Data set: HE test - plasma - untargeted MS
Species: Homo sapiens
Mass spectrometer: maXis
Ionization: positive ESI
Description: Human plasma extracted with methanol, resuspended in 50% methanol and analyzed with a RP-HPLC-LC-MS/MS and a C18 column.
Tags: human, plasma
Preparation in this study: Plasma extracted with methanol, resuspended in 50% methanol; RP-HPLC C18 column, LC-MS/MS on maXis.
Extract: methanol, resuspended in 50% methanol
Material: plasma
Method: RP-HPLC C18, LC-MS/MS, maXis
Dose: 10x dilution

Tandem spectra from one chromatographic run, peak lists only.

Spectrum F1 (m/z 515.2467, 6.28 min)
86.0965  3.1
99.0449  2.8
104.1064  14.4
123.0428  4.5
123.0791  2.9
124.9997  6.6
137.0565  4.6
137.0965  2.2
181.0854  5.4
184.0730  100.0
193.0814  2.3
195.0991  2.7
197.0784  3.0
209.0758  2.3
223.0943  2.3
237.1094  3.8
251.0905  2.5
258.1103  2.1
267.1197  3.0
311.1503  2.4
502.3294  4.1

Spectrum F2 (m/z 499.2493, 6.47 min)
86.0963  4.2
104.1079  16.8
123.0411  4.9
124.9995  6.0
137.0558  2.7
139.0068  2.2
181.0840  2.5
184.0731  100.0
185.0756  10.9
195.0993  2.4
197.0779  2.6
209.0757  2.4
255.1181  3.5
258.1110  2.7
313.2734  4.9
478.3277  4.6
496.3401  9.4
497.3422  5.6

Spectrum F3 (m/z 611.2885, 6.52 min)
123.0428  8.9
123.0812  3.1
137.0563  7.1
139.0049  3.2
181.0815  4.2
193.0834  5.5
195.0981  4.1
197.0784  3.5
209.0790  5.6
211.0946  3.7
223.0924  3.6
237.1058  8.5
251.1253  8.0
253.1047  4.8
255.1196  4.3
267.1217  4.4
279.1132  7.9
281.1357  3.4
285.1257  3.2
295.1194  4.0
295.1508  4.3
299.1369  3.7
307.1541  3.9
309.1309  6.9
311.1395  100.0
312.1429  21.7
313.1533  9.4
323.1476  4.3
329.1604  4.5
339.1368  4.5
341.1542  4.9
351.1748  3.1
367.1732  3.5
537.2479  4.1
609.3256  4.3
611.2853  87.5

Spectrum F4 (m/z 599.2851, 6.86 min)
115.0765  2.2
123.0411  11.0
123.0804  3.3
137.0569  3.3
164.0800  2.8
179.0694  2.8
181.0829  5.9
183.0640  2.7
193.0838  3.5
195.1000  3.4
197.0783  2.3
209.0777  5.9
223.0944  2.9
237.1124  5.3
239.1269  2.4
251.0892  2.3
251.1231  4.7
253.1015  3.8
253.1418  2.8
265.1058  2.3
271.1407  2.4
281.1335  2.7
285.1554  2.9
293.1334  2.6
295.1150  4.5
295.1517  4.7
298.1295  2.5
299.1413  4.1
313.1551  100.0
314.1578  25.0
327.1400  2.4
329.1547  2.5
339.1388  2.4
341.1560  3.8
353.1946  2.3
357.1541  2.3

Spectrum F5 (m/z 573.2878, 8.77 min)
97.0653  26.3
109.0644  21.3
123.0416  100.0
123.0791  25.7
125.0581  22.1
137.0566  56.2
137.0951  26.0
139.0726  32.8
165.0890  19.8
177.0888  27.8
179.0685  33.5
179.1054  24.5
181.0839  76.0
193.0847  35.1
195.0980  67.6
197.0783  66.0
209.0766  28.6
211.0948  30.8
221.1147  19.1
223.0939  24.2
235.1316  21.1
237.1100  48.0
251.1242  22.8
255.1210  54.8
267.1224  19.6
293.1347  23.6
295.1517  21.8
297.1352  22.6
311.1477  35.2
313.1637  27.0
325.1658  24.0
327.1442  21.2
329.1577  75.1
367.1709  19.2
571.4260  28.5
573.2841  22.5

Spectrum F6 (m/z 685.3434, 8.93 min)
123.0419  100.0
123.0804  18.8
137.0569  43.9
179.0666  18.6
179.1041  34.5
181.0845  36.9
183.0645  19.4
193.0852  28.8
195.0991  24.0
197.0776  46.8
209.0776  39.7
211.0946  30.5
223.0949  38.1
235.1287  25.5
237.1092  59.9
251.1250  18.8
253.1087  22.7
255.1207  40.2
265.1098  20.7
267.1222  28.3
293.1373  23.7
295.1503  28.2
311.1489  24.6
323.1500  27.3
325.1607  23.7
329.1548  54.7
337.1661  22.4
351.1770  23.4
357.1521  21.2
365.1924  19.1
367.1703  19.8
369.1856  37.4
381.1891  22.4
383.1688  20.1
385.1854  28.6
683.3252  18.8

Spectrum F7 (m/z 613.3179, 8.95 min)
123.0419  100.0
123.0804  35.4
137.0573  52.5
169.0873  24.9
179.0675  37.6
181.0831  60.7
183.0630  30.1
193.0846  31.5
195.0996  59.1
197.0777  40.1
209.0781  60.7
223.0920  36.7
237.1084  51.5
239.1281  24.2
253.1033  47.4
255.1225  32.3
267.1197  34.0
269.1364  29.1
295.1143  25.6
295.1499  31.9
307.1495  24.0
309.1285  29.3
309.1673  33.8
311.1446  53.6
313.1617  33.6
323.1464  32.5
325.1570  31.9
329.1559  64.8
341.1557  44.4
343.1703  29.5
351.1773  24.2
367.1742  25.3
369.1849  32.0
611.3018  33.8
611.3370  24.8
613.3200  37.7

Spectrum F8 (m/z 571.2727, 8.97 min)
111.0811  18.3
123.0411  100.0
123.0798  30.7
137.0572  71.2
163.0717  23.4
165.0894  20.5
179.0674  19.5
179.1048  27.9
181.0833  59.0
183.0633  24.4
193.0853  38.7
195.0970  50.0
197.0789  49.4
207.0993  19.3
209.0776  63.0
211.0921  25.5
223.0959  28.6
235.1305  26.3
237.1105  40.8
239.0880  24.9
251.1236  23.1
253.1022  20.0
253.1415  20.9
255.1191  36.5
267.1217  46.7
269.1348  22.2
283.1166  27.9
293.1349  23.1
295.1508  33.2
297.1297  23.2
311.1456  36.8
323.1452  30.2
325.1638  17.9
327.1400  30.2
329.1558  48.2
569.3091  22.4

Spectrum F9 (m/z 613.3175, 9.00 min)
123.0415  100.0
123.0798  24.9
137.0574  42.5
177.0873  25.9
179.1054  26.7
181.0832  58.4
183.0628  32.4
193.0830  25.6
195.1001  51.2
197.0783  42.2
209.0806  52.7
211.0939  27.3
221.1121  20.0
223.0924  36.0
237.1106  36.6
251.1257  29.2
253.1051  29.6
253.1433  24.4
255.1224  31.8
269.1348  20.2
271.1146  20.1
293.1349  32.9
295.1498  58.5
309.1317  21.7
309.1677  21.7
311.1474  53.7
313.1603  25.3
323.1458  25.3
325.1622  26.2
327.1415  20.9
329.1574  54.7
339.1407  26.3
341.1572  29.6
367.1781  20.5
611.3239  22.5
613.3163  31.1

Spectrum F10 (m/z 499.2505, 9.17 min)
97.0659  33.7
121.0630  14.2
123.0418  100.0
123.0805  36.1
137.0580  40.1
139.0735  16.7
163.0733  14.5
165.0510  19.9
177.0882  26.3
179.0675  26.8
179.1054  25.2
181.0836  42.9
183.0627  15.7
193.0834  28.3
195.0990  31.7
197.0779  38.6
209.0791  39.3
221.1138  18.0
223.0938  25.0
235.1309  32.1
237.1081  55.8
251.1252  32.1
253.1071  36.2
255.1213  50.3
267.1201  20.4
283.1178  15.3
293.1366  20.6
293.1711  14.8
295.1518  33.6
309.1296  15.2
309.1644  20.7
325.1592  17.9
351.1804  16.5
369.1902  18.6
497.2414  25.0
499.2575  21.1

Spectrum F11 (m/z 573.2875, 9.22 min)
97.0649  21.8
123.0414  100.0
123.0811  41.2
137.0575  59.7
137.0952  19.2
139.0762  21.6
163.0715  17.3
169.0851  18.2
179.0671  19.8
179.1028  17.7
181.0819  57.6
183.0623  33.5
193.0833  26.3
195.1008  42.5
197.0785  60.0
209.0784  25.0
223.0958  25.4
237.1087  30.4
239.0900  19.3
239.1244  22.8
251.1253  21.1
253.1425  17.8
255.1210  58.2
267.1198  20.5
269.1361  25.0
271.1188  19.8
295.1510  24.9
309.1655  17.3
311.1469  31.4
313.1620  43.6
325.1609  28.9
327.1454  17.3
329.1585  72.4
515.4405  23.6
571.2747  18.5
571.4677  80.6

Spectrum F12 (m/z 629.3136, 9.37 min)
99.0436  31.7
123.0421  95.4
123.0813  52.7
137.0569  74.1
177.0888  37.8
179.0680  32.4
181.0850  77.8
183.0637  46.6
193.0830  26.6
195.0987  47.5
197.0783  89.8
209.0783  69.0
211.0929  26.1
221.1148  26.0
223.0945  34.4
235.1325  37.0
237.1104  62.7
239.0878  23.9
251.0873  26.5
251.1254  27.1
253.1046  27.9
253.1431  33.8
255.1196  74.8
267.1203  45.4
281.1382  24.5
295.1507  37.9
311.1468  61.7
313.1621  47.4
323.1466  42.4
325.1621  49.0
327.1416  33.8
329.1556  100.0
341.1579  57.4
369.1880  36.9
385.1845  34.5
629.3137  31.8

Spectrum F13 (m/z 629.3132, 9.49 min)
123.0413  100.0
123.0805  50.7
137.0582  57.8
177.0889  23.9
179.1059  25.3
181.0829  66.5
183.0614  30.1
193.0831  27.2
195.0985  29.7
197.0786  46.4
209.0786  64.4
211.0950  23.9
223.0938  35.0
235.1286  29.1
237.1102  59.4
239.1256  24.0
251.1255  24.8
253.1052  34.5
253.1420  23.2
255.1206  59.5
267.1197  29.3
293.1361  27.4
295.1519  42.1
309.1646  26.4
311.1458  42.1
313.1635  39.6
323.1462  39.2
325.1616  39.1
327.1465  35.9
329.1570  93.5
341.1572  49.5
343.1713  25.3
357.1523  23.9
385.1837  30.3
627.4926  31.0
629.3153  40.6

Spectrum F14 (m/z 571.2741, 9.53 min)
121.0630  24.5
121.1008  28.2
123.0415  100.0
123.0809  43.0
137.0593  63.2
139.0724  28.2
179.0683  38.2
179.1050  28.2
181.0840  69.9
183.0635  26.9
193.0840  38.6
195.0983  75.8
197.0791  58.6
209.0788  49.4
211.0912  27.7
221.1157  28.1
223.0942  37.3
235.1311  36.6
237.1099  81.1
239.1252  22.4
251.1260  39.7
253.1073  34.9
253.1429  23.9
255.1199  62.7
267.1219  46.0
269.1347  31.1
283.1123  24.2
293.1382  25.3
295.1523  32.8
309.1669  27.9
311.1459  29.7
313.1637  33.4
325.1608  38.9
329.1562  91.8
341.1551  22.9
569.2908  38.6

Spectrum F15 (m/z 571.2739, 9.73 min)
97.0653  24.2
123.0411  100.0
123.0815  30.2
137.0578  70.8
177.0886  21.4
179.0679  27.6
179.1065  23.1
181.0831  78.0
183.0628  28.1
193.0838  34.8
195.0995  42.8
197.0781  60.1
207.0989  24.0
209.0788  76.1
211.0946  25.2
223.0938  27.1
235.1307  21.9
237.1105  41.8
251.1220  26.4
253.1050  25.5
255.1199  55.8
265.1047  22.9
267.1195  44.5
269.1336  27.5
295.1163  21.7
295.1504  33.1
297.1361  25.8
311.1472  31.5
313.1641  35.9
323.1479  25.4
325.1651  36.3
327.1411  36.0
329.1568  50.3
341.1575  24.1
569.2977  32.3
571.2687  24.5

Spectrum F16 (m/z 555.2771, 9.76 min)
123.0416  100.0
123.0794  61.6
137.0581  54.7
163.0745  33.8
179.0686  53.9
179.1046  28.3
181.0829  88.7
193.0828  38.5
195.1011  40.4
197.0786  48.9
209.0785  68.5
211.0943  25.1
221.1160  24.6
223.0938  39.7
235.1323  42.0
237.1111  58.9
239.0885  25.5
251.1259  44.0
253.1031  51.8
253.1400  25.5
255.1208  43.3
267.1203  47.1
279.1195  26.8
279.1551  26.7
295.1172  24.6
295.1523  51.2
309.1303  33.4
309.1673  32.0
311.1482  41.1
313.1616  32.0
329.1570  26.6
551.6311  39.5
552.6345  86.0
553.2646  26.5
553.3000  33.0
555.2755  32.5

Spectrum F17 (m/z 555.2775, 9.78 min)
97.0642  23.9
123.0412  100.0
123.0797  25.4
124.0859  24.0
137.0569  35.2
139.0738  25.5
177.0887  35.2
179.0678  20.0
179.1056  30.5
181.0836  69.6
193.0825  40.8
195.0986  56.0
197.0780  36.9
209.0787  49.2
221.1137  18.9
223.0941  30.3
235.1313  40.7
237.1095  61.4
251.1267  29.3
253.1034  26.5
253.1420  19.0
255.1211  29.3
265.1019  21.1
267.1189  39.9
281.1331  20.0
293.1342  20.3
295.1162  28.5
295.1506  58.0
307.1517  19.7
309.1306  23.2
309.1687  24.0
311.1459  29.4
313.1616  20.0
552.6373  80.8
553.2984  36.8
555.2792  19.1

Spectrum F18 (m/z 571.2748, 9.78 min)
109.0632  14.9
111.0802  18.1
123.0418  100.0
123.0797  32.1
137.0567  47.3
137.0954  16.6
163.0732  16.1
177.0891  20.2
179.0669  25.8
179.1035  20.9
181.0826  91.9
183.0620  34.6
193.0827  37.1
195.0991  32.6
197.0785  35.4
209.0774  35.7
211.0941  22.8
223.0963  44.0
235.1315  24.2
237.1098  43.6
249.1075  14.5
251.1275  20.1
253.1055  34.6
253.1415  15.9
255.1206  39.3
267.1214  39.6
283.1160  22.4
295.1522  25.8
309.1293  25.7
311.1467  30.7
313.1611  29.3
323.1471  28.1
325.1605  27.6
329.1587  47.1
569.3003  35.8
571.2814  19.8

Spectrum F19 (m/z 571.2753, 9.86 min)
97.0657  21.2
123.0416  100.0
123.0806  39.4
123.1146  16.9
137.0576  59.1
139.0742  25.4
165.0512  17.8
177.0897  19.6
179.1027  36.1
181.0837  67.3
183.0637  26.8
193.0841  24.0
195.0996  30.1
197.0789  39.5
209.0778  35.7
211.0934  19.5
221.1159  16.8
223.0932  26.1
235.1300  19.3
237.1096  45.2
251.1258  30.0
253.1045  24.2
255.1204  50.7
267.1208  29.1
269.1359  16.5
279.1245  17.4
281.1335  16.7
295.1515  25.4
309.1658  25.7
311.1461  39.6
313.1615  27.2
323.1467  21.0
325.1627  26.1
329.1561  67.1
341.1605  18.3
569.2918  28.9

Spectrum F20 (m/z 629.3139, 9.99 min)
121.0627  18.7
123.0421  68.2
123.0813  26.0
137.0571  53.3
165.0888  17.7
179.0672  34.1
179.1036  23.5
181.0826  47.6
183.0606  25.1
193.0828  38.8
195.0996  49.6
197.0790  42.5
209.0784  39.9
211.0953  28.8
223.0931  28.0
235.1313  20.5
237.1104  42.6
251.1257  21.9
255.1194  33.4
267.1192  23.1
295.1502  24.8
309.1321  18.9
311.1454  47.1
313.1594  20.3
323.1455  32.2
325.1279  23.2
325.1631  25.2
327.1411  24.5
329.1569  100.0
341.1588  31.0
369.1892  19.1
385.1818  22.2
387.1976  20.4
627.3049  22.6
627.5291  37.2
629.3129  20.3

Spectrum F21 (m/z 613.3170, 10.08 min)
97.0658  39.1
99.0445  30.8
123.0409  100.0
123.0805  35.6
124.0859  33.6
137.0571  72.9
179.0667  28.5
179.1048  37.1
181.0835  86.6
183.0634  37.9
193.0837  31.8
195.0998  79.4
197.0792  55.7
209.0783  31.5
223.0937  38.0
235.1300  35.2
237.1091  65.8
251.0884  29.3
251.1253  44.9
253.1039  41.3
255.1195  46.3
267.1191  42.9
295.1161  44.7
295.1524  79.2
297.1285  25.8
307.1525  34.2
309.1322  61.1
309.1678  42.4
311.1440  52.3
313.1608  54.0
323.1453  45.8
329.1578  97.8
341.1564  31.1
343.1721  27.1
369.1870  30.0
611.3012  29.3

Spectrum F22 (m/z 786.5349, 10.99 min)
97.0648  3.4
123.0419  7.2
123.0805  4.8
124.0870  100.0
125.0912  5.3
137.0573  4.4
179.0665  3.5
181.0827  5.2
195.0989  7.0
197.0777  6.8
209.0777  5.7
223.0922  3.5
237.1108  5.2
253.1038  4.0
255.1218  7.0
283.1143  3.3
367.1705  4.5
369.1938  4.1
387.2005  5.4
403.1925  3.9
415.1942  4.0
423.2025  4.3
439.2001  6.2
443.2291  3.3
455.2229  3.3
495.2668  28.0
496.2717  7.7
551.3275  34.9
552.3328  17.6
553.3364  3.3
607.3928  32.9
608.3990  17.0
609.3962  3.6
663.4547  28.3
664.4557  15.3
665.4585  3.7

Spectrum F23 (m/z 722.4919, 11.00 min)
113.0594  2.7
115.0748  3.5
123.0424  4.7
123.0797  6.1
124.0867  2.8
137.0944  2.9
181.0814  3.6
209.0766  3.4
211.0981  2.6
223.0915  3.2
237.1088  3.1
251.1267  4.0
255.1195  6.7
323.1446  2.7
329.1565  4.1
369.1887  2.6
383.1392  3.7
387.2005  3.4
403.1957  2.6
415.1955  3.3
439.2060  15.5
440.2106  4.9
495.2668  100.0
496.2692  28.6
497.2727  7.6
551.3300  99.1
552.3317  36.6
553.3384  6.7
607.3922  96.3
608.3943  37.3
609.3987  8.6
663.4533  70.6
664.4592  28.6
665.4606  7.9
685.4363  30.7
686.4390  7.4

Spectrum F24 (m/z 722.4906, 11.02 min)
113.0602  2.7
123.0409  5.2
123.0807  3.2
124.0877  2.8
137.0569  2.0
195.0999  2.4
197.0787  3.6
209.0779  2.4
211.0930  2.1
237.1099  2.9
255.1192  5.1
295.1519  2.1
329.1577  2.2
367.1753  2.5
381.1884  2.2
385.1826  3.4
439.2045  18.6
440.2043  5.4
495.2665  91.8
496.2699  26.1
497.2749  6.2
551.3293  100.0
552.3326  38.8
553.3372  8.2
607.3900  93.9
608.3935  35.2
609.3994  7.9
663.4519  55.9
664.4566  29.3
665.4604  6.0
685.4358  27.4
686.4353  5.3

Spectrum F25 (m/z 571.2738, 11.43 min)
123.0419  100.0
123.0810  22.7
124.0856  22.1
137.0576  45.8
169.0835  18.2
177.0884  15.0
179.0669  29.6
181.0835  60.2
183.0625  27.3
193.0840  19.1
195.0996  34.4
197.0779  38.9
209.0780  58.4
211.0926  39.7
223.0937  32.4
235.1320  18.6
237.1096  41.6
239.1250  14.8
251.0909  17.0
251.1263  25.2
253.1033  19.6
253.1390  15.2
255.1205  42.2
267.1231  44.2
281.1371  23.8
283.1178  16.8
295.1512  25.3
297.1694  15.5
309.1658  15.2
311.1465  30.9
313.1599  30.8
323.1480  16.8
325.1623  26.8
329.1558  57.5
569.3045  22.1
571.2692  30.2

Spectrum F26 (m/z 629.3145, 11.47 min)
123.0424  55.3
123.0807  13.1
137.0577  37.7
163.0732  11.7
165.0531  16.2
179.0694  18.8
181.0847  39.4
183.0628  17.3
193.0841  20.8
195.0994  36.1
197.0802  38.1
209.0782  40.9
223.0946  13.9
235.1306  13.6
237.1106  22.7
251.1259  19.7
253.1064  18.2
255.1208  32.7
295.1521  27.6
309.1319  11.9
311.1462  19.2
313.1608  20.4
323.1450  32.2
325.1612  44.8
327.1409  17.1
329.1566  100.0
330.1608  16.9
337.1594  13.7
341.1572  23.6
343.1766  12.4
353.1582  12.4
357.1538  13.3
369.1880  20.2
627.3043  17.8
627.3392  17.0
629.3206  16.4

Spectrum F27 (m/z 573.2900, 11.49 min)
123.0411  63.7
123.0824  16.2
137.0568  33.3
177.0900  24.3
179.0686  18.9
181.0818  49.8
183.0634  29.4
193.0853  15.8
195.0982  44.6
197.0766  36.2
209.0780  40.7
211.0933  22.2
221.1157  17.2
223.0957  27.6
237.1104  44.7
239.1241  20.3
249.1106  18.3
251.1255  30.2
253.1058  27.7
253.1419  18.3
255.1202  66.0
267.1183  28.9
269.1385  18.0
271.1142  15.1
281.1364  18.0
293.1723  13.5
295.1512  38.5
309.1292  19.5
309.1673  19.9
311.1457  22.8
313.1598  37.4
329.1578  100.0
571.2817  14.9
571.3221  14.4
571.5125  17.9
573.2902  23.6

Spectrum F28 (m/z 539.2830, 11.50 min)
123.0414  36.1
123.0809  18.1
124.0868  9.4
137.0581  14.5
177.0884  10.0
179.0680  16.8
179.1043  10.5
181.0844  27.8
193.0834  21.3
195.0989  27.4
197.0802  12.8
209.0776  23.3
221.1155  12.4
223.0946  14.5
235.1318  19.3
237.1103  23.0
237.1451  8.9
251.0884  9.7
253.1032  9.3
255.1208  10.9
267.1185  11.3
277.1426  12.1
281.1333  9.9
281.2964  16.3
282.2802  100.0
283.2840  24.7
293.1706  9.2
295.1155  9.9
295.1515  23.4
299.3043  24.9
307.1522  10.0
309.1289  8.9
309.1655  9.5
353.1946  9.0
537.2980  16.4
539.2836  15.9

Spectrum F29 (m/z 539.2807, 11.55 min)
123.0417  52.6
124.0864  22.9
137.0571  14.5
153.0510  14.4
177.0879  16.3
179.0678  19.5
181.0833  42.8
183.0639  13.5
193.0829  20.5
195.0999  33.0
197.0784  18.6
209.0792  28.2
223.0934  28.0
235.1308  17.1
237.1102  46.8
251.1268  23.2
253.1033  18.6
255.1219  20.0
267.1211  16.2
277.1422  21.0
279.1224  18.6
281.0972  14.1
281.2977  16.9
282.2796  100.0
283.2819  18.4
293.1348  19.1
293.1761  13.7
295.1135  32.9
295.1518  36.5
299.3057  23.6
309.1679  17.7
311.1467  18.0
353.1981  17.0
537.2639  16.0
537.2969  18.6
539.2785  25.3

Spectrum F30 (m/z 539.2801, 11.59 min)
123.0419  84.6
137.0575  29.2
163.0741  20.7
181.0835  59.1
183.0641  16.0
193.0821  21.3
195.0987  35.1
197.0782  28.4
209.0784  35.6
221.1164  28.1
223.0947  31.9
235.1311  25.6
237.1121  49.8
251.0898  17.4
251.1257  29.0
253.1045  19.3
253.1403  26.4
255.1199  17.5
265.1052  17.0
267.1199  26.9
277.1425  16.2
279.1212  22.3
279.1566  15.7
281.2944  16.0
282.2789  100.0
283.2804  16.7
291.1586  18.8
293.1732  29.2
295.1150  27.7
295.1517  36.0
309.1310  16.0
309.1665  24.7
335.1828  15.9
351.1793  20.5
537.2618  27.7
539.2787  40.7

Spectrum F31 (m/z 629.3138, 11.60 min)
121.0622  14.0
123.0421  73.9
137.0582  31.7
177.0874  13.4
179.0667  16.2
179.1040  12.7
181.0834  44.5
183.0614  12.7
193.0812  18.0
195.0989  38.6
197.0788  37.6
209.0778  38.3
211.0938  22.1
221.1143  15.0
223.0948  16.9
237.1115  40.6
251.1238  13.8
253.1053  23.9
255.1199  47.8
267.1199  22.7
269.1360  14.1
295.1516  33.7
309.1292  21.1
311.1457  25.6
313.1639  27.5
323.1468  30.0
325.1612  27.9
327.1424  15.1
329.1575  100.0
330.1629  18.0
341.1582  26.9
351.1775  16.3
367.1756  12.6
369.1905  17.0
385.1808  12.5
627.3306  21.1

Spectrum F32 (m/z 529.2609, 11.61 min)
123.0414  100.0
137.0566  36.5
164.0800  12.9
165.0524  20.2
177.0883  21.4
179.0682  22.4
179.1042  13.7
181.0839  27.3
191.0678  13.9
193.0835  33.6
195.0984  39.0
197.0797  45.3
205.0841  13.2
207.0979  13.8
209.0796  52.6
211.0926  23.5
221.1137  13.4
223.0942  31.0
237.1100  45.2
237.1435  15.4
251.1253  16.8
253.1067  18.3
255.1198  40.7
267.1209  43.9
269.1351  13.5
271.1190  14.9
279.1210  18.6
281.1027  13.1
283.1129  21.2
311.1441  19.3
325.1642  18.2
329.1587  27.8
341.1583  15.0
369.1875  16.3
527.2452  26.4
529.2668  25.3

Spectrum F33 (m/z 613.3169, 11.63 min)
121.0625  26.1
123.0415  83.6
137.0562  63.3
165.0507  21.6
179.0679  28.2
179.1059  22.5
181.0825  69.4
183.0612  25.9
193.0824  41.7
195.0982  44.4
197.0766  54.6
209.0782  60.5
211.0944  20.7
223.0935  27.5
235.1309  26.9
237.1100  63.9
239.1243  24.5
253.1068  22.2
253.1394  30.5
255.1214  50.6
267.1204  22.5
295.1148  34.5
295.1516  51.0
297.1311  21.1
309.1332  29.8
309.1662  27.9
311.1457  78.2
313.1641  38.6
323.1451  23.9
325.1609  31.2
329.1574  100.0
341.1571  44.4
351.1826  22.0
369.1855  21.4
611.3151  24.5
613.3203  34.2

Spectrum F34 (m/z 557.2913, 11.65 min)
123.0416  100.0
137.0580  43.0
165.0547  15.2
179.0685  27.1
181.0819  83.2
183.0639  16.4
193.0830  30.7
195.0990  57.6
197.0775  43.8
209.0787  46.2
211.0945  22.0
223.0937  34.6
235.1314  27.5
237.1110  42.4
251.1232  29.6
253.1040  21.5
253.1401  19.8
255.1203  50.2
267.1183  30.3
269.1333  16.7
277.1402  16.5
279.1575  15.7
283.1152  18.8
293.1731  15.8
295.1148  28.4
295.1515  42.4
309.1341  21.2
309.1678  15.7
311.1469  37.1
313.1611  25.2
329.1560  40.9
367.2110  15.3
369.1890  15.4
555.2856  24.1
555.3109  25.1
557.2933  30.8

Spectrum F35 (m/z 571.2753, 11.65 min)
121.0622  21.2
123.0416  84.6
137.0563  54.0
163.0728  19.5
177.0876  26.8
179.0682  26.6
179.1042  21.1
181.0831  79.4
183.0622  40.7
193.0821  26.4
195.0986  67.1
197.0784  71.9
209.0800  61.3
211.0936  32.1
221.1158  18.7
223.0938  32.4
237.1104  55.8
251.1245  36.4
253.1058  26.0
253.1410  37.3
255.1205  56.3
267.1196  40.5
269.1371  25.1
293.1371  20.3
295.1506  47.4
297.1323  25.7
309.1291  20.4
309.1658  23.0
311.1471  51.6
313.1620  30.8
323.1472  38.5
325.1597  27.7
327.1785  19.3
329.1577  100.0
569.2925  26.7
571.2726  27.3

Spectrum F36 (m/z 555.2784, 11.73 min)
123.0415  100.0
137.0573  34.5
177.0894  26.0
179.0685  26.0
179.1040  26.8
181.0838  80.0
183.0622  26.8
193.0829  30.2
195.0993  67.2
197.0783  46.3
209.0776  55.6
211.0941  22.0
223.0946  37.5
235.1299  37.8
237.1114  75.4
239.1248  30.2
251.1244  32.8
255.1203  55.4
267.1200  29.9
279.1234  21.8
283.1144  23.3
293.1385  34.5
295.1176  31.9
295.1550  49.1
307.1565  22.6
309.1284  28.4
309.1687  23.5
311.1454  35.4
313.1625  25.7
325.1621  22.6
329.1565  31.3
351.1817  23.3
551.6312  23.6
552.6341  44.8
553.2932  34.6
555.2766  35.7

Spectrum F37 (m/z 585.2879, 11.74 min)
121.0613  17.0
123.0419  100.0
137.0574  46.9
153.0530  18.0
165.0504  15.6
179.0680  24.6
181.0832  60.1
183.0626  40.2
193.0842  41.0
195.0983  44.0
197.0793  49.0
209.0788  62.3
223.0938  41.0
235.1322  23.6
237.1096  45.1
239.0899  15.6
251.1245  24.4
253.1062  22.1
253.1419  20.5
255.1208  46.2
267.1187  28.4
279.1205  23.9
281.0990  15.8
281.1357  20.0
295.1163  16.2
295.1540  34.8
297.1309  15.8
309.1652  18.4
311.1465  52.7
313.1648  30.3
325.1621  30.1
329.1574  87.5
337.1629  20.6
339.1408  24.4
341.1561  39.9
583.3101  24.4

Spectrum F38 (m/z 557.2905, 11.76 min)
121.0617  20.6
123.0416  100.0
124.0869  22.7
137.0583  56.7
163.0728  23.5
177.0879  22.5
179.0672  23.5
179.1044  29.6
181.0853  70.0
183.0619  24.7
193.0830  33.1
195.0982  35.1
197.0788  63.3
209.0785  55.9
211.0932  19.8
221.1144  24.3
223.0940  49.2
235.1305  41.9
237.1110  61.8
239.1252  32.4
251.1255  37.7
253.1037  26.2
253.1417  24.4
255.1212  53.7
267.1193  27.8
283.1144  34.5
295.1502  33.4
297.1344  21.8
309.1698  29.1
311.1466  39.8
313.1592  27.7
323.1469  20.4
329.1556  38.3
427.2308  19.3
555.2819  30.9
557.2969  38.5

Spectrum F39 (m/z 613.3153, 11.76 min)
123.0424  81.6
137.0575  56.2
163.0745  23.2
177.0887  30.5
179.0684  29.3
181.0827  73.9
183.0630  31.5
193.0824  26.5
195.0993  61.5
197.0775  56.7
209.0771  58.1
221.1135  29.7
223.0947  36.0
235.1312  31.4
237.1099  62.1
251.1254  39.9
253.1043  24.4
255.1200  67.1
267.1191  39.9
295.1513  43.4
297.1317  28.2
307.1496  34.5
309.1298  22.7
309.1666  28.8
311.1466  56.1
313.1622  48.4
323.1483  41.5
325.1628  33.7
327.1417  24.6
329.1574  100.0
330.1641  24.8
341.1577  66.7
367.1719  23.8
369.1853  25.0
611.3347  29.7
613.3223  30.9

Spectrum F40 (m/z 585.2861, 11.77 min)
123.0414  98.3
137.0566  46.8
139.0743  20.8
163.0728  18.0
165.0521  21.5
177.0877  22.3
179.0681  24.0
179.1040  25.3
181.0832  61.6
193.0830  23.7
195.0995  56.7
197.0782  52.6
209.0780  61.9
221.1137  19.9
223.0944  36.9
235.1304  19.5
237.1088  47.6
239.1240  19.8
253.1064  26.3
255.1212  63.0
267.1212  32.0
281.1335  17.9
283.1131  21.2
295.1170  19.5
295.1510  43.2
309.1303  22.7
309.1684  17.9
311.1468  40.8
313.1622  47.1
323.1443  34.4
325.1614  32.0
329.1593  100.0
339.1416  24.9
341.1578  31.5
583.3063  25.0
585.2852  30.2
